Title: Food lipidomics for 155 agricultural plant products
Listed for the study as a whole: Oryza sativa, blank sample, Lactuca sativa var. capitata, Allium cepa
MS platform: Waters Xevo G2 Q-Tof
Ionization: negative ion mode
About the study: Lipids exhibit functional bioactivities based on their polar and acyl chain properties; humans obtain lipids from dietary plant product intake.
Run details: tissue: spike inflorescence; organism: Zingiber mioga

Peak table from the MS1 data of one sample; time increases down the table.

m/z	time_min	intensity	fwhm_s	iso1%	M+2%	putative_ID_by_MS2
558.255	2.09	1.8e3	9	-	-
521.323	2.09	1.4e3	9	-	-
458.328	2.12	4.7e4	9	33	5
446.270	2.12	2.3e4	5	32	-
905.608	2.12	3.7e3	5	68	-
619.168	2.12	3.4e3	5	-	-
903.650	2.12	3.0e3	7	42	-
607.109	2.12	1.8e3	5	-	-
858.613	2.12	1.7e3	6	-	-
570.357	2.12	1.2e3	14	-	-
561.110	2.14	2.0e3	5	-	-
559.112	2.14	1.3e3	7	-	-
398.270	2.16	3.3e4	6	26	6	C25H36NO3-
444.312	2.18	1.9e4	8	30	-
610.373	2.18	1.5e4	6	34	6
507.333	2.18	1.3e3	5	-	-
605.159	2.18	1.3e3	11	-	-
492.312	2.20	6.1e3	5	-	-
493.310	2.20	3.5e3	6	-	-
506.325	2.20	2.2e3	12	-	-
472.345	2.24	4.1e3	12	38	-
473.341	2.28	1.2e3	5	-	-
446.270	2.32	4.3e3	6	-	-
558.249	2.32	1.3e3	7	-	-
458.328	2.34	2.8e4	6	33	6
871.621	2.34	7.4e3	5	-	-
917.666	2.34	2.2e3	4	62	-
619.166	2.34	1.7e3	6	-	-
521.324	2.34	1.5e3	6	-	-
412.286	2.36	6.4e4	5	30	6
825.579	2.36	7.7e3	5	-	-
872.625	2.36	6.8e3	5	21	-
573.128	2.36	3.0e3	7	42	105
399.271	2.36	1.6e3	8	-	-
577.123	2.36	1.5e3	7	18	-
277.217	2.39	2.1e3	3	-	-
472.339	2.43	2.4e3	3	-	-
630.420	2.44	1.2e3	5	-	-
568.363	2.45	1.6e3	5	-	-
309.208	2.46	1.8e3	3	-	-
383.238	2.48	2.2e3	4	-	-
472.346	2.48	1.7e3	6	-	-
349.202	2.49	2.5e3	5	24	-
667.424	2.50	1.2e3	8	-	-
458.324	2.52	1.4e3	2	-	-
197.808	2.53	2.0e3	13	-	-
458.329	2.53	1.6e3	4	-	-
412.287	2.55	7.5e3	5	-	-
197.810	2.55	1.9e3	3	-	-
492.310	2.57	2.3e3	4	27	-
413.290	2.58	2.5e3	6	22	-
732.433	2.61	2.4e3	7	58	-
444.313	2.62	2.7e3	4	41	-
705.418	2.62	1.5e3	7	65	56
335.221	2.63	2.2e3	3	-	-
311.223	2.64	2.6e3	3	-	-
381.227	2.66	2.0e3	7	-	-
716.438	2.66	3.3e3	9	-	-
279.234	2.67	7.2e3	4	18	-
335.225	2.67	4.2e3	3	18	-
689.415	2.67	3.5e3	9	45	41
635.432	2.67	2.7e3	9	41	-
334.214	2.69	1.3e3	3	-	-
617.424	2.69	5.4e3	6	37	18
335.221	2.69	3.3e3	3	-	-
714.426	2.69	3.1e3	8	71	-
687.402	2.69	2.7e3	8	-	-
717.444	2.69	1.8e3	5	39	-
379.211	2.69	1.7e3	3	-	-
697.436	2.69	1.4e3	7	-	-
813.425	2.69	1.2e3	9	-	-
158.976	2.70	2.5e3	47	-	-
811.410	2.71	1.7e3	5	82	-
379.216	2.71	1.2e3	6	-	-
699.445	2.71	3.4e3	9	42	-
698.437	2.71	1.3e3	6	-	-
714.419	2.71	3.2e3	8	-	-
688.405	2.71	1.3e3	7	-	-
692.453	2.71	1.2e3	3	-	-
689.420	2.72	2.8e3	2	-	-
651.428	2.73	3.9e3	8	47	-
333.208	2.74	7.3e3	17	23	-	C20H29O4-
315.198	2.75	1.6e3	6	-	-
700.439	2.76	1.9e3	4	-	-
197.811	2.77	1.6e3	4	-	-
195.811	2.79	1.7e3	48	-	-
698.429	2.79	1.7e3	9	-	-
458.329	2.83	3.0e3	6	32	-
700.450	2.83	1.8e3	9	-	-
412.286	2.83	1.6e3	6	40	-
442.332	2.83	1.3e3	5	39	-
714.435	2.84	1.3e3	4	-	-
674.438	2.85	1.2e3	8	-	-
317.213	2.86	1.2e4	10	26	-	C20H29O3-
734.500	2.86	2.8e3	5	59	-
681.438	2.86	1.9e3	3	60	-
617.427	2.86	1.2e3	10	-	-
616.433	2.87	1.8e3	7	-	-
675.427	2.87	1.3e3	7	-	-
319.226	2.87	3.0e3	7	13	-
